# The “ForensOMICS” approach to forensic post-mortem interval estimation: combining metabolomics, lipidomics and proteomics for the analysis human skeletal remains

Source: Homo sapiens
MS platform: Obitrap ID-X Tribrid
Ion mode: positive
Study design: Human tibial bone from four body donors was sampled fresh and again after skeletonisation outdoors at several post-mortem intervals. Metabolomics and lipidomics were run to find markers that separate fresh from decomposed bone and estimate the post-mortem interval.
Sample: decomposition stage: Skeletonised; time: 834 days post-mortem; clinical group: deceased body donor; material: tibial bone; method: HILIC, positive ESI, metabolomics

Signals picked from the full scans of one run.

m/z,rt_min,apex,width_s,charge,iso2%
492.4609,1.70,1.4e5,6,-,-
448.4352,1.70,1.1e5,4,-,-
490.3652,1.70,1.1e5,4,-,-
449.3824,1.70,1.0e5,5,-,-
962.6946,1.71,3.3e5,4,1,-
149.0228,1.71,3.3e5,4,-,-
536.4868,1.71,2.4e5,6,1,-
504.3805,1.71,2.3e5,5,2,-
463.3982,1.71,2.3e5,5,-,-
874.6809,1.71,2.2e5,5,1,-
325.2243,1.71,2.0e5,3,-,-
226.1793,1.71,1.9e5,5,-,-
305.2463,1.71,1.7e5,5,-,-
491.4294,1.71,1.6e5,5,-,-
284.2938,1.71,1.3e5,3,-,-
431.3833,1.71,1.3e5,3,-,-
279.1581,1.71,1.2e5,5,-,-
675.6741,1.71,1.2e5,2,-,-
714.5380,1.71,1.2e5,4,-,-
598.4506,1.71,1.1e5,5,-,-
675.4995,1.71,1.0e5,2,-,-
635.4746,1.72,9.1e4,2,-,-
512.3776,1.72,3.3e5,6,2,-
570.9207,1.72,3.1e5,8,-,-
228.1950,1.72,3.0e5,6,-,-
727.5340,1.72,2.9e5,6,-,-
534.8922,1.72,2.6e5,6,-,-
354.3358,1.72,2.4e5,6,-,-
444.3785,1.72,2.3e5,5,-,-
133.1007,1.72,2.1e5,4,-,-
351.1794,1.72,2.0e5,4,-,-
802.6217,1.72,1.9e5,5,-,-
471.3647,1.72,1.8e5,4,-,-
397.3282,1.72,1.8e5,4,-,-
209.1528,1.72,1.7e5,5,-,-
685.4764,1.72,1.7e5,3,-,-
633.4609,1.72,1.6e5,5,1,-
312.2286,1.72,1.6e5,5,-,-
631.4735,1.72,1.5e5,3,-,-
515.3898,1.72,1.5e5,3,-,-
688.4185,1.72,1.4e5,6,-,-
846.6481,1.72,1.4e5,8,-,-
427.3384,1.72,1.4e5,3,-,-
644.3926,1.72,1.3e5,4,-,-
467.2781,1.72,1.3e5,5,-,-
244.1899,1.72,1.2e5,4,-,-
441.3712,1.72,1.2e5,5,-,-
189.1114,1.72,1.2e5,3,-,-
689.4220,1.72,1.2e5,3,-,-
448.4067,1.72,1.1e5,4,-,-
691.4633,1.72,1.1e5,3,-,-
505.4567,1.72,1.1e5,2,-,-
163.0748,1.72,1.0e5,5,-,-
291.2307,1.72,8.2e4,3,-,-
155.0462,1.73,3.6e5,5,-,-
391.3412,1.73,3.5e5,6,-,-
352.3201,1.73,3.0e5,6,-,-
507.2701,1.73,2.9e5,5,1,-
399.3074,1.73,2.6e5,5,-,-
323.2107,1.73,1.6e5,4,-,-
355.2814,1.73,1.5e5,3,-,-
733.4485,1.73,1.2e5,5,-,-
457.3491,1.73,1.1e5,3,-,-
235.1685,1.74,7.9e4,3,-,-
327.0069,1.76,1.8e5,8,-,-
496.3831,1.77,3.6e5,4,-,-
305.2674,1.77,3.5e5,5,-,-
732.4453,1.77,2.8e5,6,-,-
452.3570,1.77,2.7e5,6,-,-
322.2940,1.77,2.1e5,4,-,-
540.3304,1.77,1.9e5,5,-,-
321.2411,1.77,1.4e5,5,-,-
265.2516,1.77,1.0e5,5,-,-
501.3751,1.77,9.0e4,4,-,-
821.5936,1.78,3.6e5,2,-,-
308.2783,1.78,3.5e5,4,-,-
584.3558,1.78,3.4e5,4,1,-
666.4683,1.78,3.4e5,5,2,-
531.3846,1.78,3.2e5,2,-,-
532.3837,1.78,3.2e5,6,-,-
502.3727,1.78,3.2e5,2,-,-
598.4865,1.78,3.0e5,7,-,-
203.0906,1.78,2.8e5,5,-,-
444.3316,1.78,2.7e5,3,-,-
689.5164,1.78,2.6e5,6,1,-
291.2154,1.78,2.5e5,4,-,-
408.3312,1.78,2.4e5,5,-,-
556.9050,1.78,2.3e5,6,-,-
407.3356,1.78,2.3e5,4,-,-
749.5364,1.78,2.2e5,2,-,-
448.2167,1.78,2.0e5,4,-,-
710.4941,1.78,2.0e5,8,2,-
458.3467,1.78,2.0e5,4,-,-
322.1849,1.78,1.9e5,4,-,-
400.3052,1.78,1.8e5,5,-,-
429.3173,1.78,1.8e5,2,-,-
888.6960,1.78,1.4e5,3,-,-
356.2785,1.78,1.3e5,4,-,-
370.2947,1.78,1.3e5,7,-,-
554.4238,1.78,1.1e5,9,-,-
283.1893,1.78,1.0e5,3,-,-
799.5526,1.78,1.0e5,4,-,-
534.2531,1.78,8.9e4,2,-,-
488.3576,1.79,3.5e5,4,-,-
546.3986,1.79,2.8e5,4,-,-
688.9830,1.79,2.6e5,6,-,-
672.4874,1.79,2.2e5,6,-,-
768.5361,1.79,1.8e5,6,2,-
294.2628,1.79,1.6e5,3,-,-
461.3633,1.79,1.5e5,5,-,-
308.2207,1.79,9.6e4,2,-,-
177.1126,1.80,1.3e5,5,-,-
454.3724,1.80,1.1e5,4,-,-
510.3986,1.80,9.5e4,9,-,-
251.1845,1.80,8.7e4,5,-,-
297.2412,1.82,3.5e5,5,-,-
146.9797,1.82,2.8e5,3,-,-
173.1529,1.82,2.7e5,4,-,-
790.5487,1.82,2.6e5,6,2,-
158.1533,1.82,2.4e5,4,-,-
732.5088,1.82,1.7e5,6,2,-
480.2944,1.82,1.4e5,4,-,-
528.4364,1.82,1.2e5,2,-,-
688.4818,1.83,3.4e5,7,-,-
345.1535,1.83,3.4e5,3,-,-
716.5497,1.83,3.2e5,7,-,-
217.1612,1.83,2.9e5,4,-,-
590.4245,1.83,2.8e5,5,-,-
716.5137,1.83,2.8e5,6,-,-
576.4090,1.83,2.5e5,4,1,-
678.4763,1.83,1.9e5,3,-,-
295.2257,1.83,1.8e5,9,-,-
552.3482,1.83,1.7e5,4,-,-
100.6324,1.83,9.2e4,6,-,-
760.5754,1.85,3.3e5,7,-,-
804.6012,1.85,2.9e5,9,-,-
634.4508,1.85,2.8e5,6,-,-
235.1896,1.85,2.6e5,5,-,-
620.4352,1.85,2.4e5,4,-,-
573.8575,1.85,2.3e5,7,-,-
722.5035,1.85,2.2e5,5,-,-
754.5204,1.85,2.1e5,4,-,-
100.5226,1.85,1.8e5,7,-,-
100.5206,1.85,1.7e5,7,-,-
101.0593,1.85,1.6e5,4,-,-
664.4601,1.85,1.6e5,6,-,-
105.4125,1.85,1.5e5,8,-,-
760.5391,1.85,1.2e5,7,-,-
100.6340,1.85,1.0e5,6,-,-
519.3898,1.86,3.5e5,9,2,-
279.0922,1.86,2.8e5,11,-,-
551.3437,1.86,2.6e5,6,2,-
524.3202,1.86,2.5e5,5,-,-
470.8642,1.86,2.3e5,7,-,-
695.5081,1.86,2.2e5,3,-,-
105.4145,1.86,1.6e5,7,-,-
110.3064,1.86,1.3e5,6,-,-
281.2464,1.86,1.0e5,4,-,-
105.5259,1.86,8.6e4,5,-,-
105.5243,1.86,8.6e4,7,-,-
358.2403,1.87,1.7e5,5,-,-
110.4159,1.87,7.6e4,5,-,-
573.3563,1.88,3.1e5,6,-,-
672.9789,1.88,1.7e5,4,-,-
596.3728,1.88,1.4e5,4,-,-
628.9536,1.88,1.3e5,4,-,-
299.2570,1.89,2.5e5,8,-,-
279.2308,1.89,1.3e5,11,-,-
110.3044,1.89,1.2e5,7,-,-
115.1983,1.89,1.1e5,5,-,-
107.1917,1.89,8.0e4,5,-,-
110.4179,1.89,6.2e4,4,-,-
776.5702,1.90,2.8e5,6,-,-
848.6275,1.90,2.3e5,6,-,-
120.0881,1.90,1.3e5,4,-,-
455.3444,1.90,1.1e5,5,-,-
102.2980,1.90,1.1e5,6,-,-
115.3081,1.90,8.5e4,2,-,-
107.1899,1.90,8.1e4,5,-,-
617.3824,1.91,3.5e5,6,-,-
701.4273,1.91,3.5e5,4,-,-
631.4472,1.91,2.6e5,5,-,-
587.4223,1.91,2.0e5,5,-,-
500.3760,1.91,1.7e5,8,-,-
609.4346,1.91,1.6e5,4,-,-
137.3553,1.91,1.3e5,3,-,-
115.1961,1.91,1.2e5,6,-,-
491.3073,1.93,2.9e5,4,-,-
515.3907,1.93,2.4e5,3,-,-
148.3620,1.93,1.8e5,4,-,-
142.8588,1.93,1.5e5,5,-,-
980.5910,1.94,2.9e5,7,-,-
207.1583,1.94,2.8e5,5,-,-
309.2261,1.94,1.7e5,6,-,-
159.3655,1.96,2.5e5,4,-,-
159.3688,1.96,2.4e5,3,-,-
153.8655,1.96,2.4e5,3,-,-
789.4791,1.96,2.2e5,6,-,-
587.8654,1.97,3.1e5,3,-,-
614.9357,1.99,3.4e5,4,-,-
637.1122,1.99,3.2e5,5,-,-
923.6353,1.99,2.3e5,6,-,-
164.8687,1.99,1.9e5,4,-,-
866.0942,2.00,2.4e5,4,-,-
170.3720,2.00,2.1e5,2,-,-
170.3757,2.00,2.1e5,3,-,-
597.7488,2.00,2.0e5,4,-,-
612.4246,2.00,1.9e5,4,-,-
209.1528,2.00,1.9e5,4,-,-
170.4974,2.00,1.7e5,3,-,-
647.9726,2.02,1.6e5,3,-,-
175.8791,2.02,1.6e5,3,-,-
227.1634,2.02,1.5e5,4,-,-
658.9648,2.03,3.2e5,3,-,-
631.3903,2.03,3.5e5,3,2,-
653.4037,2.03,2.9e5,3,-,-
746.0313,2.03,2.4e5,2,2,-
740.5327,2.03,1.9e5,4,-,-
181.3783,2.03,1.7e5,3,-,-
186.8815,2.03,1.5e5,4,-,-
717.0054,2.04,3.0e5,5,-,-
491.8095,2.06,3.1e5,6,-,-
768.0447,2.06,3.1e5,4,2,-
761.0315,2.06,2.5e5,4,-,-
691.9981,2.06,2.4e5,4,-,-
680.9785,2.06,2.4e5,5,-,-
192.3895,2.06,1.6e5,3,-,-
772.5220,2.06,1.2e5,4,-,-
783.0427,2.07,2.6e5,2,-,-
192.5149,2.07,1.5e5,3,-,-
327.0067,2.07,1.5e5,15,-,-
192.3849,2.08,1.4e5,4,-,-
199.1069,2.08,1.2e5,10,-,-
827.5839,2.09,3.1e5,6,-,-
747.0179,2.12,2.8e5,3,-,-
215.1245,2.12,2.8e5,7,-,-
540.7186,2.12,2.6e5,3,-,-
728.4402,2.13,2.4e5,3,-,-
948.7172,2.13,1.4e5,8,-,-
645.3983,2.15,3.4e5,3,-,-
871.6114,2.15,2.5e5,3,2,-
237.1687,2.15,2.0e5,9,-,-
644.4562,2.17,2.9e5,5,-,-
461.2897,2.17,2.7e5,4,2,-
222.1115,2.17,2.5e5,3,-,-
193.1427,2.17,2.1e5,8,-,-
808.0532,2.17,1.6e5,3,-,-
631.4423,2.17,1.5e5,3,-,-
667.4116,2.17,1.0e5,3,-,-
577.4016,2.17,2.2e5,3,-,-
272.1845,2.17,1.3e5,3,-,-
195.1372,2.17,9.0e4,4,-,-
559.3887,2.18,2.6e5,3,-,-
198.1481,2.18,1.7e5,3,-,-
125.0703,2.18,1.6e5,3,-,-
559.0547,2.18,1.4e5,3,-,-
876.6594,2.18,1.4e5,7,-,-
606.7500,2.18,1.3e5,3,-,-
574.0650,2.18,1.3e5,6,-,-
483.8780,2.18,1.2e5,4,-,-
268.1745,2.18,1.2e5,4,-,-
149.0227,2.18,1.0e5,5,-,-
187.1069,2.18,9.7e4,3,-,-
102.6258,2.18,9.1e4,4,-,-
102.6834,2.18,8.3e4,3,-,-
102.6815,2.18,6.5e4,4,-,-
688.4823,2.19,2.2e5,5,-,-
944.6491,2.19,1.6e5,3,-,-
592.0741,2.19,1.6e5,3,-,-
227.1379,2.19,1.3e5,3,-,-
631.7719,2.19,1.3e5,3,-,-
570.4559,2.19,1.3e5,3,-,-
660.7952,2.19,1.2e5,5,-,-
283.1507,2.19,1.0e5,5,-,-
102.6276,2.19,6.2e4,3,-,-
483.3026,2.20,2.5e5,3,2,-
229.1174,2.20,1.9e5,3,-,-
559.7235,2.20,6.1e4,3,-,-
268.1283,2.20,6.0e4,5,-,-
243.1331,2.20,5.7e4,6,-,-
505.3159,2.21,2.2e5,3,2,-
280.1170,2.21,1.9e5,3,-,-
340.3568,2.21,1.7e5,2,-,-
573.7306,2.21,1.5e5,6,-,-
624.4538,2.21,1.4e5,10,-,-
660.9843,2.21,1.3e5,9,-,-
270.3146,2.21,1.2e5,2,-,-
494.8104,2.21,1.1e5,7,-,-
428.2480,2.21,8.4e4,3,-,-
646.1229,2.21,7.4e4,2,-,-
710.9971,2.22,1.1e5,5,-,-
588.4057,2.22,8.3e4,6,-,-
574.3991,2.22,5.9e4,3,-,-
203.0808,2.23,9.9e4,5,-,-
630.7670,2.23,9.0e4,3,3,-
621.4252,2.23,7.4e4,7,-,-
186.1118,2.24,1.6e5,6,-,-
652.7911,2.24,1.0e5,6,-,-
244.1534,2.24,7.1e4,12,-,-
346.2763,2.24,6.9e4,14,-,-
195.1121,2.24,5.3e4,5,-,-
223.1533,2.25,3.1e5,5,-,-
342.3725,2.25,1.9e5,4,-,-
284.3303,2.25,1.9e5,3,-,-
911.6268,2.25,1.3e5,6,-,-
674.4672,2.25,7.5e4,4,-,-
292.1258,2.25,7.5e4,7,-,-
245.1351,2.25,6.5e4,3,-,-
358.2428,2.25,6.4e4,5,-,-
527.3284,2.26,1.6e5,5,2,-
406.2733,2.26,1.3e5,3,-,-
348.2527,2.26,1.1e5,4,-,-
588.7403,2.26,8.8e4,4,-,-
114.0545,2.26,6.9e4,5,-,-
257.0989,2.26,6.5e4,4,-,-
675.4709,2.26,6.1e4,9,-,-
873.5911,2.26,5.7e4,6,-,-
271.1473,2.26,5.2e4,5,-,-
254.1378,2.27,3.3e5,7,-,-
732.5088,2.27,1.8e5,4,2,-
317.2060,2.27,1.4e5,5,-,-
156.0649,2.27,1.4e5,5,-,-
549.3418,2.27,1.4e5,4,2,-
755.0226,2.27,1.2e5,5,-,-
201.1091,2.27,1.1e5,5,-,-
286.3096,2.27,1.1e5,2,-,-
696.9814,2.27,9.5e4,3,2,-
236.1272,2.27,7.1e4,7,-,-
117.1018,2.27,6.3e4,3,-,-
445.2872,2.27,5.7e4,3,-,-
402.2689,2.27,5.5e4,4,-,-
308.2572,2.28,8.7e4,3,-,-
173.4630,2.30,1.8e5,5,-,-
991.6808,2.30,9.2e4,6,-,-
115.0861,2.30,7.8e4,4,-,-
140.0700,2.30,6.3e4,5,-,-
443.3394,2.30,5.9e4,9,-,-
660.4547,2.30,5.5e4,6,-,-
258.2781,2.31,2.5e5,3,-,-
228.2676,2.31,2.4e5,3,-,-
134.0628,2.31,2.0e5,5,-,-
776.5337,2.31,1.9e5,3,2,-
278.2467,2.31,1.6e5,2,-,-
139.0860,2.31,1.3e5,7,-,-
798.5471,2.31,1.2e5,7,2,-
682.9969,2.31,9.9e4,12,-,-
718.4923,2.31,9.0e4,4,2,-
741.0069,2.31,7.9e4,4,-,-
185.0913,2.31,7.6e4,7,-,-
226.1178,2.31,7.4e4,5,-,-
446.2948,2.31,7.0e4,3,-,-
207.0732,2.32,8.7e4,4,-,-
183.1121,2.34,3.1e5,5,-,-
215.1018,2.34,1.5e5,5,-,-
344.2423,2.34,1.0e5,4,-,-
384.2950,2.34,6.1e4,24,-,-
237.0837,2.34,5.9e4,8,-,-
617.7555,2.34,5.7e4,4,3,-
258.1439,2.34,5.6e4,8,-,-
135.0548,2.34,5.5e4,7,-,-
280.1260,2.34,5.3e4,7,-,-
110.0596,2.34,5.3e4,5,-,-
165.1016,2.34,5.1e4,5,-,-
366.2246,2.35,9.0e4,4,-,-
400.3778,2.35,9.0e4,3,-,-
174.0754,2.35,7.4e4,6,-,-
571.3541,2.35,7.3e4,5,2,-
295.1338,2.35,6.3e4,9,-,-
668.9813,2.35,5.7e4,22,-,-
820.5601,2.35,5.5e4,6,2,-
290.2468,2.36,1.2e5,3,-,-
286.2730,2.36,1.1e5,3,-,-
784.5315,2.36,6.5e4,4,2,-
219.1735,2.36,6.3e4,8,-,-
229.1902,2.36,5.5e4,5,-,-
173.0914,2.36,1.7e5,5,-,-
843.5794,2.36,1.6e5,5,-,-
213.1226,2.36,1.1e5,8,-,-
567.7261,2.36,1.1e5,3,-,-
593.3677,2.36,1.0e5,4,2,-
199.1070,2.36,1.0e5,8,-,-
582.7364,2.36,1.0e5,2,-,-
244.2051,2.36,1.0e5,3,-,-
580.4276,2.36,9.8e4,24,-,-
478.9736,2.36,9.2e4,12,-,-
469.3597,2.36,8.0e4,7,-,-
211.0682,2.36,6.6e4,3,-,-
632.4320,2.36,5.7e4,8,-,-
471.7945,2.36,5.5e4,22,-,-
128.0701,2.37,1.2e5,6,-,-
173.4611,2.38,2.7e5,7,-,-
725.8332,2.39,1.2e5,3,-,-
559.1375,2.39,8.7e4,7,-,-
559.3886,2.39,7.4e4,6,-,-
552.4817,2.39,6.1e4,22,-,-
565.3586,2.39,5.6e4,17,-,-
837.0881,2.39,5.4e4,7,-,-
582.4022,2.39,5.2e4,4,-,-
145.0966,2.40,3.1e5,21,-,-
226.1430,2.40,2.0e5,7,-,-
